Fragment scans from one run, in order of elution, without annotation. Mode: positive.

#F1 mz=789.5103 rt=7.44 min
vs (> 50 %): 789.5101 | s (20–50 %): 495.2921 | m (5–20 %): 184.0733; 509.2708; 521.3076; 535.2881 | w (≤ 5 %): 121.1003; 199.9896; 243.0838; 249.1139; 311.2572; 317.2097; 527.4236; 567.3087; 677.3870

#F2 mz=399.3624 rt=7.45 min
vs (> 50 %): 109.1015; 159.1168; 381.3522 | s (20–50 %): 111.1174; 119.0858; 121.1013; 123.1170; 133.1009; 135.1169; 145.1010; 147.1167; 149.1323; 161.1325; 173.1324; 199.1481; 213.1640; 255.2112 | m (5–20 %): 105.0703; 107.0858; 175.1485; 187.1481; 201.1634

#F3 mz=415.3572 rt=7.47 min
vs (> 50 %): 379.3350; 397.3463; 415.3572 | s (20–50 %): 109.1013; 159.1166 | m (5–20 %): 107.0859; 111.1170; 121.0648; 121.1014; 123.1170; 135.1170; 145.1011; 147.1171; 149.1325; 157.1008; 171.1165; 173.1322; 175.1114; 189.1269; 197.1327; 199.1478; 239.1792

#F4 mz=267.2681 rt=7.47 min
vs (> 50 %): 109.1015 | s (20–50 %): 111.1170; 123.1169 | w (≤ 5 %): 137.1322

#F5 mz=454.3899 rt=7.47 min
vs (> 50 %): 155.1066 | s (20–50 %): 137.0960; 154.1223; 264.2684; 265.2523; 282.2789; 418.3679; 436.3777; 454.3894 | m (5–20 %): 107.0856; 109.1015; 119.0853; 121.1012; 196.1332; 252.2686; 300.2887; 388.3587; 400.3567; 413.2659; 436.3272 | w (≤ 5 %): 226.1438; 406.3680

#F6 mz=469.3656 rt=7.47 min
vs (> 50 %): 137.1323; 469.3662 | s (20–50 %): 109.1014; 123.1170; 173.1324; 409.3456 | m (5–20 %): 107.0860; 121.1015; 133.1013; 135.1166; 149.1326; 171.1167; 175.1476; 179.1797; 187.1483; 189.1629; 191.1791; 199.1483; 201.1640; 203.1788; 351.3043; 391.3347

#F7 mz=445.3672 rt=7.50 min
vs (> 50 %): 109.1014; 145.1007; 287.2000; 409.3459; 427.3558 | s (20–50 %): 107.0860; 111.1172; 121.1015; 123.1171; 125.0599; 133.1015; 135.1167; 143.0707; 147.1167; 149.1322; 159.1170; 173.1319; 213.1634; 251.1784; 255.1742; 269.1898; 359.0276

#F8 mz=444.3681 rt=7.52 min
vs (> 50 %): 125.0598; 143.0702 | m (5–20 %): 109.1015; 111.1170; 115.0755; 123.1170; 267.2679 | w (≤ 5 %): 113.0599; 137.1324; 249.2575

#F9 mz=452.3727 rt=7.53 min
vs (> 50 %): 434.3625 | m (5–20 %): 154.1224; 155.1063; 196.1330; 404.3519; 416.3530 | w (≤ 5 %): 109.1015; 119.0855; 137.0963; 180.1385; 210.1492; 262.2530

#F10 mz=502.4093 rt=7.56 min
vs (> 50 %): 109.1014; 229.1432; 313.2732 | s (20–50 %): 155.1066; 173.1171; 467.3723 | m (5–20 %): 119.0862; 123.1172; 137.0958; 239.2369 | w (≤ 5 %): 111.0802; 141.0550; 257.2471

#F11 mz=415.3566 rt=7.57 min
vs (> 50 %): 415.3564 | s (20–50 %): 397.3456 | m (5–20 %): 159.1167; 175.1117; 379.3357 | w (≤ 5 %): 107.0859; 109.1014; 111.1171; 121.1012; 123.1168; 135.1168; 137.1326; 145.1010; 147.1169; 149.1327; 157.1012; 161.0958; 163.1115; 163.1483; 173.1322; 229.1585; 253.1944

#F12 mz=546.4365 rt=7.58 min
vs (> 50 %): 227.1274; 341.3046 | s (20–50 %): 125.0962; 189.1119; 245.1382; 511.3989 | m (5–20 %): 109.1011; 171.1012 | w (≤ 5 %): 107.0857; 135.0808; 153.0912; 267.2671

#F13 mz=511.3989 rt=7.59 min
vs (> 50 %): 125.0962 | s (20–50 %): 189.1118 | m (5–20 %): 107.0859; 109.1014; 111.1171; 123.1168; 135.0804; 153.0907; 171.1014; 227.1278; 511.4027 | w (≤ 5 %): 137.1326; 447.3464

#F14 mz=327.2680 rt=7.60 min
vs (> 50 %): 107.0859; 109.1014; 121.1014; 133.1013; 327.2680 | s (20–50 %): 119.0857; 123.1169; 135.1167; 147.1163; 159.1162; 161.1320; 173.1324; 175.1481; 187.1478; 189.1635; 201.1640; 205.1583; 215.1786; 219.1737; 241.1951; 257.1910; 309.2567

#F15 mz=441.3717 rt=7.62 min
vs (> 50 %): 423.3625 | s (20–50 %): 107.0857; 109.1014; 121.1014; 123.1171; 135.1169; 149.1326; 175.1480; 405.3520; 441.3715 | m (5–20 %): 133.1012; 147.1171; 161.1321; 163.1479; 187.1481; 189.1633; 191.1793; 201.1640; 219.1740; 243.2101; 257.2256; 269.2265

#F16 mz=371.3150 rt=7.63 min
vs (> 50 %): 101.0600; 111.0443; 129.0547 | s (20–50 %): 147.0651

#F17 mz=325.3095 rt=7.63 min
vs (> 50 %): 107.0858; 109.1014; 111.0806; 121.1012; 125.0962; 135.1168; 139.1116; 149.1324; 153.1273; 163.1481; 167.1430; 177.1638 | s (20–50 %): 111.1172; 115.0755; 123.1170; 129.0909; 181.1585; 191.1792; 205.1949 | m (5–20 %): 137.1323; 143.1068; 195.1743

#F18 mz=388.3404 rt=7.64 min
vs (> 50 %): 111.0443; 129.0547 | s (20–50 %): 101.0601; 147.0651

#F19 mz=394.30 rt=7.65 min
vs (> 50 %): 394.3009 | s (20–50 %): 149.0233; 150.0265; 151.0285 | m (5–20 %): 152.0315; 282.1758 | w (≤ 5 %): 103.1391; 109.1012; 169.0383; 281.1718; 303.1617; 305.8229

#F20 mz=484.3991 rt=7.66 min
vs (> 50 %): 101.0601; 133.1013; 175.1117; 193.1223 | s (20–50 %): 113.0600; 129.0548; 147.1167; 157.1009; 211.1327 | m (5–20 %): 105.0703; 107.0860; 119.0856; 125.0599; 149.0959; 151.1115; 165.1275 | w (≤ 5 %): 111.0808; 119.0488; 121.1014; 131.0855; 137.0957; 447.3464

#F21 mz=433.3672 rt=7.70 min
vs (> 50 %): 109.1014; 179.1065; 207.1377; 221.1534; 233.1537; 261.1849; 275.1996; 415.3565 | s (20–50 %): 107.0855; 111.1171; 119.0858; 121.1010; 123.1170; 135.1167; 137.1325; 147.1171; 149.1323; 153.0910; 159.1164; 161.1326; 163.1479; 235.1691

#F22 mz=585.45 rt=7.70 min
vs (> 50 %): 135.1171; 147.1165; 585.4529 | s (20–50 %): 105.0702; 107.0857; 109.1016; 119.0854; 121.1015; 123.1169; 131.0856; 133.1012; 145.1011; 149.1325; 159.1169; 161.1319; 171.1166; 173.1327; 175.1481; 187.1479; 307.2273; 493.4040; 567.4400

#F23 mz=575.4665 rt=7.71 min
vs (> 50 %): 109.1015; 123.1169 | s (20–50 %): 279.2315 | m (5–20 %): 105.0701; 107.0858; 119.0856; 121.1013; 131.0855; 133.1012; 135.1169; 137.1324; 145.1010; 147.1168; 149.1327; 159.1170; 161.1326; 173.1323; 187.1482; 261.2210 | w (≤ 5 %): 163.1481; 209.1530; 243.2103

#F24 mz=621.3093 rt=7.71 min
vs (> 50 %): 223.0517; 279.1142; 453.1222; 509.1849; 561.2855; 621.3076 | s (20–50 %): 271.2053; 397.0599 | m (5–20 %): 159.0802; 213.1631; 215.1425; 241.0624; 297.1255; 335.1773; 433.1536 | w (≤ 5 %): 121.1014; 147.1168; 175.0158; 193.0413; 243.1742; 321.0302; 461.2344

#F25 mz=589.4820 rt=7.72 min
vs (> 50 %): 109.1014; 119.0856; 121.1014; 123.1170; 135.1167; 149.1324; 161.1323; 497.4347; 571.4724; 589.4812 | s (20–50 %): 107.0857; 131.0856; 133.1011; 145.1010; 147.1167; 163.1478; 173.1322; 175.1479; 261.2204; 311.2588; 313.2726; 515.4474

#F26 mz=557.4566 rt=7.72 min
vs (> 50 %): 109.1015 | s (20–50 %): 123.1170 | m (5–20 %): 105.0701; 107.0860; 111.1171; 119.0856; 121.1013; 133.1011; 135.1167; 137.1324; 145.1010; 147.1169; 149.1327; 151.1484; 159.1170; 161.1325; 163.1482; 173.1322; 187.1481; 261.2207; 279.2320; 557.4563

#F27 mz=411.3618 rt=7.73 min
vs (> 50 %): 393.3517; 411.3646 | s (20–50 %): 109.1015; 157.1010; 159.1167; 253.1950 | m (5–20 %): 107.0860; 121.1020; 123.1171; 133.1017; 135.1174; 145.1010; 147.1165; 149.1328; 161.1331; 171.1166; 175.1125; 185.1325; 199.1487; 211.1476; 213.1644; 225.1644

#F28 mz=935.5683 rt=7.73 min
vs (> 50 %): 655.3293; 935.5687 | s (20–50 %): 683.3605 | m (5–20 %): 493.2769; 521.3077; 773.5163 | w (≤ 5 %): 309.2427; 347.0945; 365.1058; 405.1364

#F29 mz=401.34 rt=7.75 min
vs (> 50 %): 135.1168; 275.2730; 401.3413 | s (20–50 %): 109.1016; 121.1012; 149.1323; 163.1479; 177.1636; 243.1740; 273.2571 | m (5–20 %): 105.0703; 107.0858; 109.0650; 111.1170; 119.0857; 123.1167; 133.1012; 161.0957; 161.1322; 175.1480; 291.2687; 383.3305

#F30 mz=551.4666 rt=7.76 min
vs (> 50 %): 107.0858; 109.1014; 119.0856; 121.1013; 133.1011; 135.1168; 145.1012; 159.1168; 175.1481 | s (20–50 %): 105.0702; 123.1168; 131.0853; 147.1167; 149.1324; 157.1014; 161.1324; 171.1169; 173.1326; 183.1169; 185.1322; 197.1327; 277.2161

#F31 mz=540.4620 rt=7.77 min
vs (> 50 %): 138.0913; 156.1018; 522.4512 | s (20–50 %): 126.0914; 174.1125; 540.4625 | m (5–20 %): 110.0968; 111.0805; 120.0809; 121.0650; 139.0754; 504.4402 | w (≤ 5 %): 108.0808; 209.1170; 384.3824

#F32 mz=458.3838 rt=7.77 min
vs (> 50 %): 125.0598; 143.0702 | m (5–20 %): 109.1017; 111.1171; 115.0757; 123.1168; 440.4116 | w (≤ 5 %): 113.0601; 137.1322; 252.7849; 255.8667; 281.2840

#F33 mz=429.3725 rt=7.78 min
vs (> 50 %): 429.3723 | s (20–50 %): 411.3615 | m (5–20 %): 109.1015; 159.1167; 175.1115; 393.3514 | w (≤ 5 %): 107.0858; 111.1170; 121.1013; 123.1169; 133.1013; 135.1168; 145.1011; 147.1167; 149.1326; 157.1010; 163.1115; 163.1478; 173.1327; 229.1586; 253.1947; 271.2047

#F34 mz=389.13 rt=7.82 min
vs (> 50 %): 311.1023; 329.1126; 357.1081 | s (20–50 %): 283.1073 | m (5–20 %): 227.0810; 241.0972; 245.1286; 255.1125; 269.0923; 273.1225; 295.1079; 301.1173; 339.0973 | w (≤ 5 %): 105.0703; 297.0877; 300.1095; 313.1176

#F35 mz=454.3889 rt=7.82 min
vs (> 50 %): 436.3781 | m (5–20 %): 154.1225; 155.1065; 196.1330; 406.3672; 418.3676 | w (≤ 5 %): 180.1381; 210.1491; 264.2679; 282.2795

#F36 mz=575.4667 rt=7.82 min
vs (> 50 %): 109.1014; 121.1014; 123.1170; 135.1167 | s (20–50 %): 107.0856; 119.0856; 133.1014; 137.1326; 145.1017; 147.1168; 159.1165; 163.1114; 173.1325; 181.1219; 243.2103; 279.2321 | m (5–20 %): 149.0962; 149.1326; 151.1482; 161.1327; 187.1480; 195.1376

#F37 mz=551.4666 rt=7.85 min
vs (> 50 %): 107.0858; 109.1015; 119.0857; 121.1014; 133.1012; 135.1167; 145.1011; 175.1478; 177.1273 | s (20–50 %): 105.0702; 123.1169; 125.0960; 131.0854; 147.1165; 149.1325; 157.1012; 159.1168; 161.1323; 173.1323; 187.1477; 197.1328; 277.2167

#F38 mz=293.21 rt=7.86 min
vs (> 50 %): 151.1117 | m (5–20 %): 107.0858; 119.0856; 149.0957; 159.1165; 163.1115; 177.1274; 223.1326; 275.2007; 293.2102 | w (≤ 5 %): 105.0703; 109.1014; 111.0810; 121.1014; 131.0852; 133.1013; 137.0960; 141.0908; 145.1010; 161.0960; 165.1273; 205.1221

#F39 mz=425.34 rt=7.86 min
vs (> 50 %): 425.3404 | s (20–50 %): 171.0803 | m (5–20 %): 107.0859; 109.1014; 121.0649; 121.1012; 123.1169; 135.1167; 159.0801; 173.0960; 225.1268; 267.1742; 407.3255 | w (≤ 5 %): 111.1171; 119.0858; 133.1010; 137.1325; 147.0804; 149.1324; 163.1481; 189.1634; 191.1794

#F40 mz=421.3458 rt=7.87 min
vs (> 50 %): 217.1586 | s (20–50 %): 173.1324 | m (5–20 %): 109.1015; 121.1014; 159.1169; 175.1481; 191.1793; 199.1482; 421.3459 | w (≤ 5 %): 107.0859; 119.0858; 123.1167; 133.1014; 135.1168; 147.1169; 177.1635; 187.1479; 203.1786; 213.1630; 217.1942; 231.1743; 403.3345

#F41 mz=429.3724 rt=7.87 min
vs (> 50 %): 429.3723 | s (20–50 %): 393.3511; 411.3615 | m (5–20 %): 107.0859; 109.1015; 111.1170; 119.0854; 121.1015; 123.1169; 133.1012; 135.1170; 145.1011; 147.1167; 149.1324; 157.1011; 159.1168; 161.1321; 173.1322; 175.1117; 187.1483; 253.1948; 271.2053

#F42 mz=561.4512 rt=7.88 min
vs (> 50 %): 109.1014; 121.1013; 135.1167; 149.1323; 469.4029; 543.4404 | s (20–50 %): 105.0699; 107.0857; 119.0856; 123.1169; 133.1010; 137.1326; 147.1169; 159.1167; 161.1323; 163.1477; 175.1484; 215.1793; 233.1899; 309.2408; 311.2585; 449.3622

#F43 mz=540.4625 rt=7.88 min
vs (> 50 %): 138.0912; 156.1018; 522.4513 | s (20–50 %): 126.0914; 174.1122; 540.4617 | m (5–20 %): 110.0965; 120.0809; 121.0650; 139.0752; 504.4397 | w (≤ 5 %): 111.0807; 271.1531; 384.3847

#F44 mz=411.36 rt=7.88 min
vs (> 50 %): 393.3511; 411.3622 | s (20–50 %): 109.1014; 145.1010; 147.1167; 157.1010; 159.1167; 175.1119; 253.1942 | m (5–20 %): 105.0703; 107.0857; 111.1169; 121.1012; 123.1170; 133.1013; 135.1168; 149.1323; 161.1324; 171.1169; 173.1325; 185.1326; 239.1795

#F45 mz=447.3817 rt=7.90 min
vs (> 50 %): 393.3511 | s (20–50 %): 109.1017; 145.1011; 147.1166; 157.1012; 159.1167; 173.1316; 411.3611 | m (5–20 %): 105.0704; 107.0854; 111.1170; 121.1011; 123.1166; 135.1167; 161.1324; 163.1477; 175.1119; 185.1325; 211.1475; 225.1633; 239.1792; 253.1946

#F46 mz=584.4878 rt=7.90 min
vs (> 50 %): 293.2106 | s (20–50 %): 223.1321; 275.2001 | m (5–20 %): 107.0857; 109.1017; 121.0651; 138.0912; 145.1010; 149.0960; 151.1113; 156.1018; 163.1118; 193.1220; 211.1328 | w (≤ 5 %): 119.0859; 121.1015; 123.1170; 139.0757; 177.1268; 189.1114; 205.1227; 257.1891

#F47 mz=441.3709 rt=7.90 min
vs (> 50 %): 109.1014; 203.1794; 205.1584; 423.3613 | s (20–50 %): 107.0859; 119.0857; 121.1014; 123.1168; 133.1014; 135.1171; 147.1170; 149.1322; 161.1323; 175.1477; 189.1636; 191.1795; 217.1953; 219.1735; 221.1898; 231.2103; 245.2265; 441.3766

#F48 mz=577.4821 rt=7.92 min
vs (> 50 %): 109.1014; 123.1170 | s (20–50 %): 279.2315 | m (5–20 %): 107.0859; 111.1170; 119.0856; 121.1013; 133.1011; 135.1167; 137.0962; 137.1325; 147.1167; 149.1324; 161.1323; 163.1481; 165.1273; 173.1323; 175.1478; 187.1481; 245.2257; 261.2215; 263.2360

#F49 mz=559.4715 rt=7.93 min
vs (> 50 %): 109.1014; 123.1168 | s (20–50 %): 107.0858; 119.0855; 121.1013; 135.1170; 147.1167; 279.2313 | m (5–20 %): 111.1170; 133.1013; 137.1323; 149.1326; 151.1481; 159.1167; 161.1324; 163.1480; 165.1272; 173.1329; 175.1483; 187.1484; 245.2262; 261.2206

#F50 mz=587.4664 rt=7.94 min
vs (> 50 %): 109.1014; 121.1014; 133.1011; 135.1167; 147.1167; 587.4676 | s (20–50 %): 107.0858; 119.0857; 123.1170; 131.0855; 145.1011; 149.1324; 159.1165; 161.1324; 173.1329; 175.1479; 215.1794; 261.2206; 309.2423; 495.4198; 513.4319; 569.4564

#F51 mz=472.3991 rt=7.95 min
vs (> 50 %): 125.0598; 143.0702 | m (5–20 %): 109.1015; 111.1171; 115.0756; 123.1170; 137.1322 | w (≤ 5 %): 113.0599; 125.1322; 277.2887; 295.2992

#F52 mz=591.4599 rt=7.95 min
vs (> 50 %): 591.4603 | s (20–50 %): 335.2190 | m (5–20 %): 195.0992; 307.1869 | w (≤ 5 %): 107.0861; 109.1019; 121.1013; 145.1010; 159.1174; 197.0834; 235.1309; 307.1575; 317.2082; 411.3634; 517.5341; 573.4514

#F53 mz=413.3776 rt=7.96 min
vs (> 50 %): 159.1167; 395.3675 | s (20–50 %): 105.0703; 107.0859; 109.1016; 121.1012; 133.1011; 135.1168; 145.1010; 147.1167; 161.1324; 173.1323; 187.1479; 199.1478; 201.1634; 213.1633; 255.2104; 413.3774 | m (5–20 %): 119.0857; 123.1168; 137.1326; 241.1943

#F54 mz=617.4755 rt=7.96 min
vs (> 50 %): 335.2189; 617.4784 | s (20–50 %): 195.0991; 333.1671 | w (≤ 5 %): 107.0859; 126.1410; 133.1013; 150.0273; 199.2023; 221.1134; 251.9733; 317.2092; 361.1981

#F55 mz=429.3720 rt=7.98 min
vs (> 50 %): 393.3509; 411.3616 | s (20–50 %): 105.0701; 107.0859; 109.1013; 111.1170; 121.1014; 123.1169; 133.1010; 135.1167; 145.1012; 147.1167; 157.1010; 159.1167; 171.1167; 175.1117; 185.1322; 199.1481; 229.1582; 253.1945; 271.2051; 429.3721

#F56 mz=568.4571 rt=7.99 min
vs (> 50 %): 167.1066; 195.1015 | s (20–50 %): 125.0962; 149.0959; 151.1116; 183.1013 | m (5–20 %): 101.0601; 105.0704; 107.0858; 111.0807; 121.1009; 133.0643; 133.1012; 135.0807; 139.0755; 145.1014; 153.0911; 165.0915; 177.0909; 259.1703; 277.1801 | w (≤ 5 %): 151.0754

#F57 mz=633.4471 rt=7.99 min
vs (> 50 %): 633.4462 | s (20–50 %): 211.0939 | m (5–20 %): 445.3439 | w (≤ 5 %): 107.0857; 135.1166; 209.0783; 463.3591

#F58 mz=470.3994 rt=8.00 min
vs (> 50 %): 411.3616 | s (20–50 %): 175.1117; 217.1587; 271.2054; 357.3148; 393.3513; 429.3723 | m (5–20 %): 109.1015; 111.1171; 123.1171; 135.1167; 145.1011; 157.1008; 159.1167; 185.1323; 199.1476; 203.1428; 215.1432; 229.1584; 253.1948; 257.1898; 353.3197

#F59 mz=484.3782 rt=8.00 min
vs (> 50 %): 241.1221 | s (20–50 %): 187.0755; 223.1118 | m (5–20 %): 171.0799; 181.1004; 197.0958; 199.0752; 199.1110; 211.1114; 213.0919; 225.1274; 226.0981; 253.1224 | w (≤ 5 %): 107.0857; 109.1012; 111.1170; 133.1020; 195.1162; 208.0876; 209.0947; 225.0912; 239.1076

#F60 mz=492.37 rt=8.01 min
vs (> 50 %): 149.0597; 309.2784 | m (5–20 %): 105.0339 | w (≤ 5 %): 363.1717; 451.3523

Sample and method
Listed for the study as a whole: Homo sapiens, Felis catus
Acquired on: qExactive
Method: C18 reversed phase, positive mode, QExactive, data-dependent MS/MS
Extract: 70% methanol swab extract
Project: Fermentation Festival Samples GNPS
Accession: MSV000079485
